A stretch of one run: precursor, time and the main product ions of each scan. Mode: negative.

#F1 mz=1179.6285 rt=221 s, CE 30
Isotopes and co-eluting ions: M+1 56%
1119.6097 | 100
863.4064 | 8
1119.5276 | 7
1119.5566 | 2

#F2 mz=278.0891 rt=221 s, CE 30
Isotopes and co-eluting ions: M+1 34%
61.9902 | 100
161.0717 | 81
207.1061 | 46
161.0868 | 40
136.0770 | 37

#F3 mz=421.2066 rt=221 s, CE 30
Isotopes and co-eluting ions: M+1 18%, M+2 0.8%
391.1986 | 100
277.1560 | 84
243.1570 | 63
391.1786 | 60
164.0694 | 52

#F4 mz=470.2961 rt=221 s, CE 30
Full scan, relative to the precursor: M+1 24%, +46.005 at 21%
130.0892 | 100
226.1181 | 88

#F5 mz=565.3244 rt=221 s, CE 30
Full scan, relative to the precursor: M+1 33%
437.2727 | 100
152.9924 | 59
437.2576 | 54
59.0117 | 12
153.0045 | 10

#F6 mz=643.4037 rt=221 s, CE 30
599.3488 | 100
599.3796 | 100

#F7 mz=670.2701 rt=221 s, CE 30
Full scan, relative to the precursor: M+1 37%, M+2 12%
670.2787 | 100
295.9864 | 35
554.2516 | 11
610.2437 | 8
544.0066 | 8
626.2555 | 3

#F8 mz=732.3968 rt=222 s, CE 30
732.4049 | 100
702.3987 | 10

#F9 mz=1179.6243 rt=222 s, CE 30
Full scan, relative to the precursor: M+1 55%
1119.6199 | 100
1119.5746 | 38
843.4095 | 22

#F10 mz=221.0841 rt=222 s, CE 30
59.0139 | 100
71.0155 | 16

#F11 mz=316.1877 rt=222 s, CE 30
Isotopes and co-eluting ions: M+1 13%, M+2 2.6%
256.2334 | 100
129.1035 | 35
61.9850 | 33
242.1887 | 32
59.0112 | 24

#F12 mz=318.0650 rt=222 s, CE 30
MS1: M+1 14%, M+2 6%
244.0296 | 100
149.0626 | 38
160.0191 | 25
193.0483 | 23
258.0426 | 19
134.0344 | 18
174.9964 | 13
165.0552 | 13
245.0015 | 12
193.0714 | 11

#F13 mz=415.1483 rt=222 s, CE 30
332.9707 | 100
314.9738 | 52
272.9923 | 48
371.2240 | 42
59.0156 | 42
174.9927 | 10

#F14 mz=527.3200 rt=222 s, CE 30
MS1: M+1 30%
527.3270 | 100
510.2982 | 45
331.2713 | 23
483.3168 | 22
300.2027 | 17
493.2762 | 17
130.0896 | 11
493.2442 | 6
187.1095 | 3
59.0144 | 2

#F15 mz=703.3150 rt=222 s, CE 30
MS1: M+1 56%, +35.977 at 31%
415.1545 | 100
415.1202 | 46
305.1612 | 26

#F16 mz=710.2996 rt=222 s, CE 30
603.2907 | 100
61.9886 | 16

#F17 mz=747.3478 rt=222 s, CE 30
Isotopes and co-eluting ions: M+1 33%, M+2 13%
415.1476 | 100
687.2970 | 54
687.3436 | 32
271.1726 | 16
715.3185 | 16
397.1355 | 12
289.2018 | 10
289.1736 | 8
397.1198 | 3

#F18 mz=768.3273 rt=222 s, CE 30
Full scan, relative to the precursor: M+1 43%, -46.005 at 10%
61.9891 | 100
768.3379 | 94

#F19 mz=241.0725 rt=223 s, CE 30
114.9668 | 100
59.0135 | 96
159.0120 | 59
61.9875 | 37

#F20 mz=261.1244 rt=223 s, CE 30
181.0505 | 100

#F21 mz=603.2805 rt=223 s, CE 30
603.2723 | 100
526.3776 | 28
559.2930 | 21
59.0144 | 2

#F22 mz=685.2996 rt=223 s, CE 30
603.2849 | 100
415.1459 | 46
565.2760 | 11

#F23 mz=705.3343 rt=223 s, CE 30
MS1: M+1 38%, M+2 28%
415.1444 | 100
397.1333 | 51
289.1813 | 29
271.1735 | 24
89.0234 | 11
289.3288 | 10
119.0346 | 6

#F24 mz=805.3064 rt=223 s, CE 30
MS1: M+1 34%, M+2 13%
745.2787 | 100
431.0061 | 23

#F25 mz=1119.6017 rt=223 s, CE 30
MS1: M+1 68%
1119.6088 | 100
843.3934 | 12

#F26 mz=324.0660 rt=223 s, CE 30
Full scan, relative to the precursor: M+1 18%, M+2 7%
139.0336 | 100
113.0148 | 63
112.0107 | 45
220.0509 | 44
217.0380 | 44
151.0209 | 39
296.0761 | 29
189.0368 | 29
232.0648 | 29
147.0546 | 26

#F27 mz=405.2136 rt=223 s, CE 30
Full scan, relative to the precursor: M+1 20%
164.0729 | 100
299.0292 | 67
235.1096 | 30

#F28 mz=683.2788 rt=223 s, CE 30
603.2690 | 100
647.3263 | 36
556.9769 | 13

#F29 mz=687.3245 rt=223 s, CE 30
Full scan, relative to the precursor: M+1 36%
397.1384 | 100
415.1428 | 84
289.1747 | 43

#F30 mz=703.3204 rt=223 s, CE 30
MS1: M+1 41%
659.3530 | 100
253.0925 | 62
305.1819 | 51
305.1634 | 34

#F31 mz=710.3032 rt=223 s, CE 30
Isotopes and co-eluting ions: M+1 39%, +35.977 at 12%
61.9881 | 100
666.2806 | 66

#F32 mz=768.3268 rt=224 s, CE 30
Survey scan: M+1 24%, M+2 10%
61.9897 | 100
59.0122 | 11

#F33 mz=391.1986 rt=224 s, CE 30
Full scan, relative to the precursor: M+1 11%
273.1591 | 100
391.2026 | 72
59.0148 | 70
186.0542 | 66
146.0599 | 58
226.1212 | 55

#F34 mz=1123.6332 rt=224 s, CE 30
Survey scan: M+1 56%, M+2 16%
1123.6337 | 100
643.2856 | 66

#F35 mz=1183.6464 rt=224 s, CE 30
1123.6366 | 100
813.4167 | 27
1123.6881 | 16
1123.6626 | 14
1123.5758 | 9

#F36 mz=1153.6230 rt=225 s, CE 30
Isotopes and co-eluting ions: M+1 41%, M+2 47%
1093.5985 | 100
817.3921 | 6
835.4055 | 2

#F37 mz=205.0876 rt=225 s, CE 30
59.0143 | 100

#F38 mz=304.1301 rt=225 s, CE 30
61.9884 | 100

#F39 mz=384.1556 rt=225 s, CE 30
217.0032 | 100
210.1158 | 37
173.0986 | 33
202.0181 | 12

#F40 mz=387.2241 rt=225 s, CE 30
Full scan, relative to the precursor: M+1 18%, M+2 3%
357.2173 | 100
313.2321 | 44
256.1990 | 40
187.1136 | 34
59.0140 | 33
74.0227 | 24
313.2147 | 22
94.9841 | 18

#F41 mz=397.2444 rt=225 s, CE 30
59.0151 | 100

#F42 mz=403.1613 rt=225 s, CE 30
287.1497 | 100
59.0150 | 51
116.0556 | 48

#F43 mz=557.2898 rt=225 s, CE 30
527.3190 | 100
539.3151 | 23
243.1442 | 21
317.0035 | 15
408.2209 | 11

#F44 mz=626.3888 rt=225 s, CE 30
626.3944 | 100
539.1622 | 53
412.3040 | 52

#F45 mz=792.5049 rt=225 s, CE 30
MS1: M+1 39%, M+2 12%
792.5045 | 100

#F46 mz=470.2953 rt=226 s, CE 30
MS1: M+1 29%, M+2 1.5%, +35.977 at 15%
470.2939 | 100
470.2528 | 71

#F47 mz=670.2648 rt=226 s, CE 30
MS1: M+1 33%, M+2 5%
670.2610 | 100
295.9841 | 35
610.2489 | 27
596.3333 | 17
554.2272 | 13
391.2450 | 8
596.3564 | 5

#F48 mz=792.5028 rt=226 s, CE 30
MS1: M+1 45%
792.5026 | 100
792.5529 | 1
792.1771 | 1

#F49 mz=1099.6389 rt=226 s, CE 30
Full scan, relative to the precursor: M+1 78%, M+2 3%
792.4991 | 100

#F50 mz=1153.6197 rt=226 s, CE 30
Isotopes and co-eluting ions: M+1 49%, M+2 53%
1093.5962 | 100
1093.6288 | 22
817.3919 | 15
1093.5176 | 11
817.3458 | 10
202.0312 | 4

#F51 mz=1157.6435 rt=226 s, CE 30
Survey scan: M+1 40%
1097.6251 | 100
1097.6947 | 10
795.4014 | 6
813.4228 | 4

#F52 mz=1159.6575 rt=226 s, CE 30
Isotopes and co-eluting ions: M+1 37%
1099.6570 | 100
1099.6190 | 76
1099.6986 | 14
1159.6594 | 11

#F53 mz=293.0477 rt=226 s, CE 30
154.0177 | 100

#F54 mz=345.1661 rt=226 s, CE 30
59.0154 | 100
203.0242 | 85
130.0875 | 68
202.9917 | 64
201.0261 | 58
157.0383 | 37
202.9817 | 21
159.0282 | 19

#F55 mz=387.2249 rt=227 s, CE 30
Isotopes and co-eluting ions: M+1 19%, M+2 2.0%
357.2126 | 100
387.2218 | 85
187.1120 | 69
313.2283 | 51
130.0844 | 44
295.2135 | 41
256.2035 | 39
299.2016 | 33
143.1183 | 23
242.1940 | 22

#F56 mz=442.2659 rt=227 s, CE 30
218.0130 | 100
442.2642 | 57

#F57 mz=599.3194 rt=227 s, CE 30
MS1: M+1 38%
599.3253 | 100
374.9916 | 18
152.9945 | 6
315.0566 | 2
216.9917 | 1

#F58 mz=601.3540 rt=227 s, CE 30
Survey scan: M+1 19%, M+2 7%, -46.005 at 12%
601.3585 | 100
571.3608 | 14
557.3214 | 14
556.9720 | 9
308.1898 | 4

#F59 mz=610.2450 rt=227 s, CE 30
295.9857 | 100
398.9977 | 70
610.2474 | 65

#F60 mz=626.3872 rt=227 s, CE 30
626.3912 | 100
539.1600 | 27
152.9930 | 25
332.9845 | 13

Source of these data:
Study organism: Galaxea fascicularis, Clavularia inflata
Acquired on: ABI Sciex 6600 TripleTOF
Preparation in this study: Frozen holobiont ground, extracted with methanol/acetonitrile/water (2:2:1), dried, reconstituted in acetonitrile/water; HILIC (BEH Amide) LC-MS/MS on TripleTOF 6600, IDA, positive and negative modes.
Material: whole coral holobiont
Time: 72 h
Treatment: control (27 °C)
Method: HILIC, negative mode
Dataset: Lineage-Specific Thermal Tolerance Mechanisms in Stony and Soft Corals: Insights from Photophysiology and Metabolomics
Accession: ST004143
